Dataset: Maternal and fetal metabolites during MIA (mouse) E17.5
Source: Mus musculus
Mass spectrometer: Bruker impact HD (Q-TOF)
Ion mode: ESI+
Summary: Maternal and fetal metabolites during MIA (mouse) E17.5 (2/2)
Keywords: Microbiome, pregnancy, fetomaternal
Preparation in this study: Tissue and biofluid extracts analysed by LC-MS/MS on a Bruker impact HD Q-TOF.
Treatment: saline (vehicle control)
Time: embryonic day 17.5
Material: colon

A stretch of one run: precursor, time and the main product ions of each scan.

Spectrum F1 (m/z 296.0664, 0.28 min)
86.0951 / 4, 104.1076 / 37, 115.0363 / 3, 148.0027 / 8, 149.0529 / 3, 163.1166 / 4,
166.0841 / 2, 170.0130 / 2, 184.0782 / 2, 185.9622 / 3, 196.8817 / 3, 223.9754 / 3,
236.9843 / 15, 237.9931 / 4, 238.9859 / 3, 239.7680 / 2, 261.9273 / 3, 296.0649 / 100

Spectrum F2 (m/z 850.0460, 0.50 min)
167.9424 / 5, 234.9700 / 8, 245.9362 / 6, 247.9331 / 5, 291.0555 / 7, 299.9297 / 9,
402.0253 / 7, 451.9509 / 8, 452.9452 / 5, 543.9532 / 5, 566.9599 / 5, 675.9739 / 7,
695.9994 / 7, 807.8853 / 6, 808.0043 / 100, 808.9985 / 20, 810.0080 / 7, 850.0427 / 34

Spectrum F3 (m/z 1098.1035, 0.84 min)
160.0774 / 100, 161.0833 / 9, 173.0416 / 4, 175.0453 / 5, 177.1048 / 89, 178.1066 / 12,
180.0818 / 4, 181.0050 / 4, 291.0692 / 9, 461.5363 / 5, 554.0261 / 4, 559.1581 / 4,
561.1628 / 4, 814.5042 / 4, 922.0162 / 5, 956.0115 / 4, 959.9594 / 4, 1048.0254 / 4

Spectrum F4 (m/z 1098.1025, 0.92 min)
159.0287 / 3, 160.0759 / 69, 161.0814 / 13, 177.1027 / 100, 178.1034 / 4, 231.9991 / 2,
291.0694 / 4, 559.1661 / 3, 826.7177 / 2, 943.9918 / 2

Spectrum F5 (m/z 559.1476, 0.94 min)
115.0409 / 6, 137.0460 / 10, 138.0433 / 6, 152.0569 / 6, 159.0292 / 87, 160.0281 / 6,
224.0385 / 24, 291.0056 / 6, 291.0706 / 100, 292.0727 / 9, 293.0767 / 7, 329.0405 / 7,
330.0468 / 9, 344.0598 / 7, 422.0977 / 6, 424.9651 / 7, 519.2197 / 7, 559.1448 / 11

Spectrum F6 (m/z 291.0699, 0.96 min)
109.0989 / 12, 134.0550 / 8, 140.0621 / 7, 159.0283 / 100, 160.0292 / 14, 168.0771 / 5,
172.0283 / 4, 201.1213 / 8, 289.2313 / 7, 291.0735 / 50

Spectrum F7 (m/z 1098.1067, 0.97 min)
133.0651 / 3, 134.9709 / 2, 160.0284 / 2, 160.0768 / 100, 161.0794 / 12, 177.1032 / 60,
178.1048 / 5, 291.0688 / 4, 292.0702 / 3, 422.1006 / 3, 559.1464 / 4, 560.1594 / 3,
922.0029 / 4, 922.9995 / 2

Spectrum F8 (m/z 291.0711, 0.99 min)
159.0292 / 100, 160.0337 / 16, 161.0887 / 6, 177.0380 / 7, 243.9435 / 8, 261.0568 / 5,
262.9633 / 4, 274.9981 / 6, 289.0942 / 6, 291.0741 / 61

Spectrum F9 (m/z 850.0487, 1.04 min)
162.9615 / 4, 236.9600 / 4, 359.9427 / 5, 396.9306 / 5, 404.4982 / 5, 464.9050 / 4,
533.8634 / 5, 563.9610 / 15, 568.9750 / 4, 574.1655 / 6, 655.9726 / 5, 675.9749 / 14,
695.0070 / 6, 778.9607 / 5, 807.8173 / 5, 808.0040 / 100, 809.0059 / 9, 850.0465 / 36

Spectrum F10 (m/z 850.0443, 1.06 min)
228.9068 / 5, 245.9404 / 6, 254.9659 / 4, 291.0768 / 10, 359.9423 / 9, 431.9509 / 9,
518.9445 / 5, 563.9688 / 9, 584.9540 / 5, 635.9824 / 9, 665.4541 / 6, 675.9723 / 13,
689.4173 / 5, 807.7752 / 9, 807.8532 / 7, 807.9972 / 100, 809.0078 / 25, 850.0517 / 33

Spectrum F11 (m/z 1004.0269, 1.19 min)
326.9493 / 10, 339.9427 / 11, 423.0396 / 10, 455.0116 / 9, 556.3318 / 10, 591.8900 / 10,
592.7901 / 8, 757.3141 / 10, 766.2769 / 8, 790.9937 / 8, 801.8279 / 10, 808.1370 / 9,
839.6290 / 8, 847.7852 / 8, 860.3608 / 9, 921.9624 / 9, 943.9860 / 100, 948.1693 / 10

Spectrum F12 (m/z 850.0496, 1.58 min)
159.8473 / 4, 183.9618 / 5, 245.9339 / 5, 319.9330 / 5, 429.3874 / 4, 451.9524 / 8,
471.9622 / 6, 521.9519 / 4, 563.9688 / 10, 675.9798 / 13, 679.9096 / 4, 728.4171 / 5,
758.0510 / 4, 807.9984 / 100, 808.1242 / 5, 809.0051 / 5, 810.0122 / 4, 850.0411 / 28

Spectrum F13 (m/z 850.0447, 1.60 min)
112.0514 / 3, 212.9135 / 4, 245.9376 / 4, 282.8177 / 4, 341.9347 / 3, 411.9446 / 3,
459.9886 / 4, 498.9623 / 3, 523.9215 / 4, 563.9749 / 7, 565.9807 / 4, 591.9909 / 3,
675.9862 / 6, 693.9968 / 5, 807.8471 / 4, 807.9996 / 100, 809.0188 / 14, 850.0465 / 43

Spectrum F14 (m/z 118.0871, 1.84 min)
108.9859 / 5, 118.0867 / 100

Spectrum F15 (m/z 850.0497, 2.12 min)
127.0357 / 6, 164.9617 / 5, 221.0617 / 5, 320.9178 / 7, 391.9475 / 6, 399.9633 / 6,
457.9016 / 6, 537.7613 / 5, 543.9614 / 5, 563.9424 / 5, 655.9818 / 6, 675.9761 / 13,
696.0048 / 5, 807.8852 / 9, 807.9282 / 9, 808.0004 / 100, 809.0073 / 22, 850.0501 / 22

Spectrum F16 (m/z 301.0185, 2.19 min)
107.0596 / 10, 108.0678 / 9, 127.0065 / 12, 145.0173 / 12, 185.0800 / 34, 186.0896 / 100,
188.0679 / 10, 206.0307 / 10, 221.0591 / 97, 221.9549 / 11, 222.0521 / 14, 223.0640 / 15,
224.0587 / 9, 231.1084 / 11, 241.1968 / 13, 258.0039 / 9, 265.2461 / 8, 283.2411 / 14

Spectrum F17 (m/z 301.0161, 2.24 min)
110.0719 / 13, 131.0015 / 13, 142.0490 / 10, 151.0758 / 13, 169.0445 / 13, 170.0746 / 26,
184.0737 / 14, 185.0824 / 58, 186.0891 / 54, 217.0621 / 15, 220.0514 / 11, 221.0386 / 21,
221.0617 / 100, 222.0318 / 11, 223.0540 / 35, 281.0552 / 10, 283.0607 / 11, 301.0128 / 45

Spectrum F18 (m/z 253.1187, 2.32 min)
84.0493 / 14, 84.9607 / 13, 120.0819 / 55, 140.0351 / 10, 143.9995 / 9, 145.0185 / 13,
162.0910 / 11, 166.0880 / 84, 167.0862 / 16, 185.0107 / 13, 194.1710 / 12, 196.1058 / 10,
203.0259 / 16, 209.0316 / 12, 209.1885 / 13, 222.0573 / 14, 230.9606 / 13, 253.1163 / 100

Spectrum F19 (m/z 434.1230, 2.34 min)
84.0486 / 13, 86.0978 / 11, 127.0360 / 16, 144.0089 / 16, 162.0215 / 28, 179.0490 / 100,
181.0327 / 10, 184.0485 / 13, 186.9933 / 11, 226.1126 / 10, 250.0146 / 11, 274.9316 / 13,
305.0800 / 26, 308.0906 / 45, 360.0945 / 10, 371.0529 / 11, 394.9197 / 11, 434.1216 / 56

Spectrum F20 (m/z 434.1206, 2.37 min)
84.0455 / 15, 119.0163 / 10, 127.0425 / 21, 130.0473 / 11, 134.0288 / 10, 146.0296 / 10,
162.0228 / 31, 179.0486 / 77, 180.0498 / 11, 187.0532 / 19, 199.0457 / 11, 233.0594 / 21,
305.0775 / 17, 308.0877 / 80, 317.1016 / 10, 324.0842 / 16, 359.0927 / 28, 434.1266 / 100

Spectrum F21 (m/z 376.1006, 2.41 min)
134.0676 / 12, 136.0634 / 100, 150.0464 / 15, 177.0801 / 13, 178.0468 / 12, 184.0741 / 13,
189.0917 / 9, 238.0508 / 10, 247.1268 / 10, 250.0902 / 14, 258.8856 / 16, 279.0211 / 12,
287.0285 / 14, 293.1380 / 9, 329.8521 / 10, 371.8939 / 13, 374.1999 / 9, 376.1024 / 44

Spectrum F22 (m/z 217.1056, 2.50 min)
88.9483 / 11, 137.0762 / 9, 144.9808 / 9, 147.0003 / 11, 148.0112 / 5, 151.0075 / 11,
153.0758 / 10, 155.0703 / 9, 175.9529 / 12, 176.9703 / 11, 192.9993 / 6, 197.0851 / 14,
203.1395 / 10, 211.0123 / 9, 217.1051 / 100

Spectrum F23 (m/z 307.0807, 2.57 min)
86.0905 / 6, 93.0465 / 6, 97.0300 / 11, 123.0797 / 7, 129.1030 / 7, 136.0616 / 73,
138.0704 / 7, 152.0570 / 100, 154.0723 / 8, 182.1297 / 7, 196.9514 / 6, 215.0229 / 6,
217.0719 / 6, 221.1022 / 7, 224.0814 / 5, 272.1909 / 5, 299.6803 / 7, 305.1613 / 6

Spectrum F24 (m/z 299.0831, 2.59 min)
86.0991 / 4, 97.0281 / 8, 112.0555 / 3, 133.0793 / 4, 136.0614 / 100, 137.0423 / 5,
137.0647 / 10, 146.0206 / 4, 146.0624 / 3, 185.0799 / 3, 188.9851 / 3, 221.0534 / 3,
227.0835 / 3, 239.2380 / 3, 256.0715 / 4, 274.1554 / 3, 290.0302 / 3, 299.0818 / 21

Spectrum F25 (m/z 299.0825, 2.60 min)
94.1108 / 2, 97.0282 / 11, 112.0509 / 2, 119.0387 / 9, 132.0113 / 2, 136.0617 / 100,
137.0612 / 10, 263.0965 / 2, 268.1062 / 3, 297.1493 / 3, 297.2253 / 3, 299.0839 / 41

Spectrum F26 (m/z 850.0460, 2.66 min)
176.9956 / 5, 187.0529 / 5, 329.0061 / 6, 331.0427 / 5, 359.9377 / 8, 472.8436 / 5,
543.9622 / 6, 655.9670 / 8, 675.9762 / 9, 676.9850 / 6, 691.5679 / 6, 733.3401 / 5,
807.6971 / 5, 807.9958 / 100, 809.0059 / 22, 835.2986 / 6, 846.6010 / 5, 850.0443 / 30

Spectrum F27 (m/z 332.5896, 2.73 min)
84.0469 / 22, 86.0964 / 100, 131.0421 / 28, 146.0605 / 22, 149.0585 / 36, 174.1517 / 30,
184.0987 / 27, 199.1774 / 65, 219.0808 / 24, 225.0529 / 22, 227.1755 / 81, 228.1741 / 31,
275.0970 / 27, 276.1208 / 29, 284.1027 / 31, 290.0640 / 24, 297.1136 / 30, 330.7059 / 27

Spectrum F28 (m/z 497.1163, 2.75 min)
130.0498 / 10, 134.0133 / 8, 136.0427 / 11, 136.0641 / 100, 137.0653 / 10, 141.1055 / 9,
159.0521 / 8, 187.0283 / 8, 231.0424 / 11, 283.2162 / 8, 293.1084 / 11, 330.0576 / 14,
336.1119 / 8, 348.0654 / 38, 428.0398 / 38, 464.1173 / 8, 495.1663 / 10, 497.1202 / 62

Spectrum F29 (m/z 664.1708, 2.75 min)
143.0838 / 16, 152.0570 / 30, 185.0997 / 16, 231.0421 / 25, 234.0480 / 15, 330.9877 / 17,
362.0428 / 15, 422.1417 / 16, 429.4717 / 15, 437.1495 / 53, 482.4751 / 15, 535.1205 / 16,
554.5481 / 19, 566.1986 / 23, 569.0272 / 15, 569.5268 / 15, 622.0299 / 27, 664.1784 / 100

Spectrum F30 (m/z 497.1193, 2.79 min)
136.0616 / 100, 139.0574 / 10, 177.0419 / 13, 213.1223 / 11, 288.0627 / 14, 293.0964 / 14,
298.2581 / 11, 317.1056 / 15, 337.0846 / 12, 348.0692 / 23, 368.1136 / 13, 389.7706 / 12,
405.9032 / 13, 428.0349 / 39, 437.1589 / 21, 438.1505 / 13, 468.3838 / 12, 497.1119 / 98
